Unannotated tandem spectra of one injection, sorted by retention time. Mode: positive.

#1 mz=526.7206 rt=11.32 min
DOMINANT, > 70 % | 393.264
MAJOR, 30–70 % | 394.249 / 395.265 / 510.293
TRACE, ≤ 10 % | 269.131 / 272.112 / 482.216 / 508.202 / 509.274 / 511.243

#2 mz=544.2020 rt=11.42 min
DOMINANT, > 70 % | 377.260
MINOR, 10–30 % | 175.016 / 378.256 / 393.266 / 411.270
TRACE, ≤ 10 % | 173.086 / 195.112 / 215.086 / 251.068 / 394.265

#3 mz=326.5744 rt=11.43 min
DOMINANT, > 70 % | 186.171
MINOR, 10–30 % | 187.217
TRACE, ≤ 10 % | 134.989 / 161.147 / 265.251 / 273.208 / 307.168 / 308.018 / 308.233 / 309.054

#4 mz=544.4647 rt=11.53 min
DOMINANT, > 70 % | 377.254
MINOR, 10–30 % | 378.239 / 393.256 / 411.251
TRACE, ≤ 10 % | 171.039 / 175.060 / 269.093 / 394.232 / 412.262 / 526.257

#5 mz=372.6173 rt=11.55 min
DOMINANT, > 70 % | 328.335
MAJOR, 30–70 % | 120.058 / 319.161 / 353.111 / 354.185 / 355.120 / 356.121
MINOR, 10–30 % | 310.380 / 311.084 / 339.099

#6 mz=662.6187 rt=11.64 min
DOMINANT, > 70 % | 336.127 / 549.206
MINOR, 10–30 % | 218.051 / 337.120 / 354.133 / 449.196 / 550.204
TRACE, ≤ 10 % | 338.103 / 450.233 / 551.218

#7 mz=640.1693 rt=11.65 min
DOMINANT, > 70 % | 196.092
MAJOR, 30–70 % | 214.063 / 427.219 / 527.214
MINOR, 10–30 % | 528.204 / 612.293
TRACE, ≤ 10 % | 186.102 / 197.080 / 215.100 / 428.188

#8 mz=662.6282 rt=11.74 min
DOMINANT, > 70 % | 336.099 / 549.224
MINOR, 10–30 % | 218.010 / 337.118 / 354.143 / 449.234 / 550.223
TRACE, ≤ 10 % | 450.185 / 495.137 / 551.237

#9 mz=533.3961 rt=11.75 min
DOMINANT, > 70 % | 433.077
MAJOR, 30–70 % | 434.113
MINOR, 10–30 % | 369.191 / 405.084 / 447.069 / 448.145 / 477.084 / 478.120 / 489.153
TRACE, ≤ 10 % | 449.108

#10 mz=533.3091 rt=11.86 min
DOMINANT, > 70 % | 531.304
MAJOR, 30–70 % | 433.074
MINOR, 10–30 % | 434.071 / 447.229 / 448.103 / 477.158
TRACE, ≤ 10 % | 349.033 / 446.971 / 449.155 / 514.380

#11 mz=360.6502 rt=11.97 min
DOMINANT, > 70 % | 268.233
MAJOR, 30–70 % | 157.005
MINOR, 10–30 % | 269.291
TRACE, ≤ 10 % | 154.976 / 189.006 / 268.973 / 318.954 / 341.149 / 341.410 / 342.211

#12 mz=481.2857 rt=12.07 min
DOMINANT, > 70 % | 355.147
MINOR, 10–30 % | 356.141 / 465.283
TRACE, ≤ 10 % | 283.138 / 357.162 / 403.180

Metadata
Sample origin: Fungi
MS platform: amaZon X
Study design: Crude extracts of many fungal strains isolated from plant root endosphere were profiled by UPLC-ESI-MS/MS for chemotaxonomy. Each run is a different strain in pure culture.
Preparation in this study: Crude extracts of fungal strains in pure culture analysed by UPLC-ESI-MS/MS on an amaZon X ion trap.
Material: crude extract of pure fungal culture
Method: UPLC-ESI-MS/MS, amaZon X
Setting: root endosphere isolate
Dataset: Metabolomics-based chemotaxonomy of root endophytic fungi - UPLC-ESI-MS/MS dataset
